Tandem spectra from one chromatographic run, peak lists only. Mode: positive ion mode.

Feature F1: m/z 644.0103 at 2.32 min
mass/charge,Intensity
143.075,26
186.076,36
223.030,24
305.228,32
356.902,29
363.086,43
387.090,30
437.211,28
455.228,27
467.087,30
507.970,25
514.385,25
550.023,25
573.862,27
601.975,31
602.026,34
602.706,30
622.018,31
623.016,35
641.002,184
641.510,42
644.011,999

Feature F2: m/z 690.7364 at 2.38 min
mass/charge,Intensity
138.053,239
150.052,107
151.040,185
178.049,187
179.028,133
196.058,164
203.061,88
204.083,211
220.065,146
238.068,382
239.078,109
280.082,229
341.090,99
386.321,143
400.124,999
401.128,224
402.123,104
418.140,270
609.745,96
621.213,442
622.214,164
669.504,146

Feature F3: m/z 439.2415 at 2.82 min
mass/charge,Intensity
119.052,227
147.045,979
152.104,85
155.115,72
171.110,87
186.092,75
203.134,82
204.101,999
205.105,95
221.122,174
274.188,147
275.178,229
291.061,115
292.069,85
292.202,942
293.212,197
315.776,97
318.181,80
328.835,102
351.219,85
358.382,75
439.247,463

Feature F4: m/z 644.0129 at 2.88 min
mass/charge,Intensity
86.098,48
159.064,43
204.113,50
230.060,52
250.975,45
264.007,45
283.303,40
311.881,47
324.189,43
418.069,43
439.067,45
476.822,55
505.670,52
513.798,54
589.962,99
602.037,60
603.035,54
617.215,60
622.047,60
641.008,104
641.503,88
644.015,999

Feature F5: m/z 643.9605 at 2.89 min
mass/charge,Intensity
213.995,176
248.916,170
255.166,195
260.936,163
279.104,182
330.058,176
330.996,195
348.039,163
350.135,245
371.328,182
392.035,201
399.970,258
432.820,163
432.978,195
443.815,214
478.962,163
586.077,176
587.583,264
597.032,207
603.051,176
617.347,176
641.009,999

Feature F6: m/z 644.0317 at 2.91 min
mass/charge,Intensity
156.076,453
180.107,359
209.057,577
220.096,437
267.946,390
316.930,375
328.167,375
337.094,390
341.060,375
345.198,406
393.986,343
439.831,375
441.520,468
450.969,437
467.038,343
492.514,375
519.928,421
523.996,375
597.965,375
602.032,999
602.310,359
640.994,656

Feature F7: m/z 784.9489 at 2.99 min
mass/charge,Intensity
167.035,81
183.146,89
241.093,83
255.113,99
382.225,76
420.990,73
426.239,101
461.821,76
487.014,73
508.865,96
520.783,76
531.998,81
611.085,83
622.029,164
630.974,76
646.897,99
664.104,81
679.500,78
681.998,78
726.948,78
770.829,76
784.943,999

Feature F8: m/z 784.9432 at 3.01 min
mass/charge,Intensity
169.132,210
181.095,87
197.134,106
199.129,84
208.113,115
211.142,95
294.181,90
339.167,84
373.349,81
393.089,84
399.028,81
426.248,151
493.456,90
503.256,84
505.788,90
531.012,92
590.758,87
620.071,84
621.998,84
663.378,87
670.662,81
784.946,999

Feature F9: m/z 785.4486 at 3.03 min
mass/charge,Intensity
167.040,115
169.105,161
169.131,311
173.133,123
173.193,138
197.131,181
211.121,127
211.143,161
224.142,127
247.116,119
254.137,123
280.152,181
315.208,161
381.030,146
426.243,150
472.818,123
558.914,119
573.088,131
577.764,123
615.381,134
718.781,150
785.445,999

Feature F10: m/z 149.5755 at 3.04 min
mass/charge,Intensity
105.037,456
106.033,456
107.020,543
122.020,586
126.022,999
128.026,543
132.048,434
140.952,412
144.985,456
146.034,890

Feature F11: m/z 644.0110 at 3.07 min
mass/charge,Intensity
164.068,51
177.056,61
182.928,63
270.008,53
276.908,51
321.884,65
337.084,61
351.959,63
359.252,55
371.105,65
374.967,61
386.925,59
415.971,67
430.039,51
441.968,91
452.008,53
474.807,59
577.362,53
602.004,73
636.271,53
640.992,53
644.008,999

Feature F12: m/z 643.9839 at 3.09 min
mass/charge,Intensity
236.133,155
241.879,155
242.184,143
306.938,155
323.957,138
357.994,177
375.084,155
390.882,171
422.094,166
448.353,160
475.502,166
514.848,143
561.813,166
565.968,166
575.976,155
588.171,138
602.023,237
603.003,155
605.214,171
641.013,999
641.318,138
641.365,204

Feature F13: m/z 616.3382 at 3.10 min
mass/charge,Intensity
210.918,272
212.914,275
232.921,257
243.939,422
245.937,999
246.920,845
247.930,567
250.914,290
267.946,329
270.917,260
274.933,305
287.948,531
289.941,371
290.924,338
331.957,444
351.960,377
393.971,658
413.975,287
457.979,296
475.997,435
540.006,603
558.016,377

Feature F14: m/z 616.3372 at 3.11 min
mass/charge,Intensity
167.939,262
226.108,269
227.926,338
243.938,520
245.937,999
246.920,441
247.929,451
267.946,376
287.946,613
288.927,289
289.945,282
329.960,341
331.948,520
351.957,389
352.947,338
393.968,382
413.979,740
455.989,475
475.989,372
477.989,410
540.007,589
558.022,389

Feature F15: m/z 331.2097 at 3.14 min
mass/charge,Intensity
139.109,94
149.059,100
154.943,76
168.013,85
175.108,70
181.016,73
199.104,76
215.023,70
242.176,67
266.950,76
270.015,73
287.154,70
295.016,73
295.999,94
306.946,76
310.100,67
314.264,76
316.026,70
322.923,73
326.989,85
329.189,112
331.206,999

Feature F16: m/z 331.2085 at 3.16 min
mass/charge,Intensity
82.944,45
149.061,259
164.057,51
187.104,58
205.031,45
205.097,51
231.886,45
238.983,49
239.248,53
248.040,45
248.160,62
248.878,56
255.084,47
261.068,47
265.898,45
283.083,45
292.951,54
297.036,62
306.902,66
310.191,53
329.196,231
331.210,999

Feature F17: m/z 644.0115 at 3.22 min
mass/charge,Intensity
136.993,54
206.146,54
209.056,83
215.027,58
229.130,78
239.050,54
248.931,58
249.911,72
275.079,52
290.944,68
302.144,66
357.054,60
357.111,58
432.150,60
525.249,58
540.028,99
622.038,74
631.286,62
640.002,91
641.008,111
642.009,66
644.011,999

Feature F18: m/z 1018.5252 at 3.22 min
mass/charge,Intensity
140.070,60
185.166,60
217.136,68
218.130,58
227.103,155
245.126,413
326.167,92
336.157,287
400.940,60
445.249,74
473.235,134
546.291,92
570.296,62
583.068,66
622.033,62
657.085,64
683.392,152
799.665,64
807.788,64
953.878,60
1016.643,68
1018.522,999

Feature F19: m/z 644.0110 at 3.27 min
mass/charge,Intensity
128.110,49
129.100,54
194.983,61
207.018,49
222.076,61
262.104,49
365.214,49
382.828,48
384.006,59
449.236,48
469.967,49
483.998,49
501.331,56
507.873,54
523.123,54
550.505,53
559.397,48
597.457,48
622.403,59
637.985,53
641.003,165
644.008,999

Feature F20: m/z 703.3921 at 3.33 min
mass/charge,Intensity
166.053,278
169.094,155
183.123,109
204.078,172
232.258,109
279.135,169
327.001,132
339.244,202
367.249,155
389.946,129
424.209,112
505.227,360
576.911,116
592.512,126
604.349,142
607.639,126
622.038,146
644.009,999
645.050,112
660.082,112
676.430,139
703.402,159

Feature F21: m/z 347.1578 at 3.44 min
mass/charge,Intensity
129.093,67
183.091,127
184.106,76
203.070,78
208.869,105
210.089,70
212.091,200
226.073,173
227.121,213
227.246,149
239.075,124
240.088,186
242.110,95
255.003,89
255.113,702
256.119,97
283.114,89
301.118,999
302.118,140
303.184,70
305.075,78
331.407,70

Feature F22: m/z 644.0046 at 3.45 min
mass/charge,Intensity
169.096,63
185.104,63
300.751,57
310.327,54
311.197,63
341.055,50
356.140,84
359.130,54
361.198,52
482.123,55
492.217,59
521.006,64
573.939,63
574.832,57
576.363,50
584.289,55
606.815,63
640.857,82
641.004,122
641.203,64
641.362,86
644.014,999

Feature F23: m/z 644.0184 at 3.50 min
mass/charge,Intensity
125.997,44
129.068,42
162.052,41
184.112,42
212.974,41
223.070,52
240.881,42
243.122,61
283.117,42
341.133,55
367.245,55
398.823,44
442.120,42
475.997,57
488.380,64
512.166,47
602.028,47
641.007,127
641.358,61
641.403,46
641.877,83
644.009,999

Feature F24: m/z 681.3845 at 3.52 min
mass/charge,Intensity
120.081,294
169.141,406
182.082,219
217.135,437
224.042,281
242.208,250
281.109,269
304.823,206
310.206,362
320.979,219
419.484,206
495.297,206
498.106,212
499.326,231
525.232,462
536.665,212
614.364,344
615.108,362
622.389,287
638.298,250
640.403,237
681.388,999

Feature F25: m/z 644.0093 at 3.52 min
mass/charge,Intensity
80.948,68
99.969,76
125.987,70
131.084,59
140.069,57
227.055,61
258.170,68
309.077,65
320.953,68
330.958,57
337.187,70
339.977,68
370.221,59
382.030,103
552.471,65
589.480,89
602.027,141
603.033,76
622.043,61
641.013,139
642.318,68
644.019,999

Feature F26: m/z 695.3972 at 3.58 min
mass/charge,Intensity
150.059,478
169.097,447
211.149,220
226.115,294
227.102,469
268.166,500
340.183,321
367.233,826
368.233,233
381.248,222
452.327,239
480.317,804
481.317,258
489.242,774
491.229,220
620.876,664
621.366,842
622.373,228
676.433,999
677.442,417
678.437,228
695.394,442

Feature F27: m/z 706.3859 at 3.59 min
mass/charge,Intensity
120.067,101
120.086,128
141.101,121
161.138,118
169.099,310
268.166,242
297.123,121
309.057,118
417.105,145
480.326,118
582.119,108
591.883,114
615.975,104
620.863,108
622.020,161
635.607,124
643.135,145
644.009,999
646.000,104
677.363,104
685.971,108
706.386,616

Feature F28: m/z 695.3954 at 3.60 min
mass/charge,Intensity
141.101,237
150.058,309
169.097,815
197.127,225
199.110,264
226.119,415
227.102,587
263.142,437
264.146,175
268.164,960
367.236,498
480.320,785
481.326,228
489.239,671
490.242,287
564.329,303
564.826,178
620.878,431
621.375,562
621.882,248
676.441,999
677.454,276

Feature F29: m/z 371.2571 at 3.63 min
mass/charge,Intensity
123.078,132
141.064,99
145.100,165
161.131,99
173.063,102
192.046,117
229.156,211
237.168,111
311.126,129
313.382,99
327.132,105
338.750,108
339.004,208
342.979,105
349.005,208
351.008,105
352.028,102
353.207,205
353.247,999
354.251,385
358.001,135
369.299,117

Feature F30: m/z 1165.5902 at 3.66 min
mass/charge,Intensity
183.151,124
217.132,298
218.140,85
233.129,161
245.126,174
261.125,160
308.194,93
318.143,118
344.193,157
345.194,136
376.190,101
473.237,338
474.244,76
483.221,355
570.296,174
571.306,105
655.384,85
683.374,270
684.382,76
693.363,147
694.352,154
1165.604,999

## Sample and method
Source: Homo sapiens
Acquired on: impact
Preparation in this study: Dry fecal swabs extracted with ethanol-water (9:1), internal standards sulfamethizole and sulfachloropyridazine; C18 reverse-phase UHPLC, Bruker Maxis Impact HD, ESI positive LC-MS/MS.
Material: feces
Clinical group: healthy
Extract: ethanol-water (9:1)
Method: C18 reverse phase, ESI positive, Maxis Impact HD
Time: day 0
Dataset: Malawi Legume Study
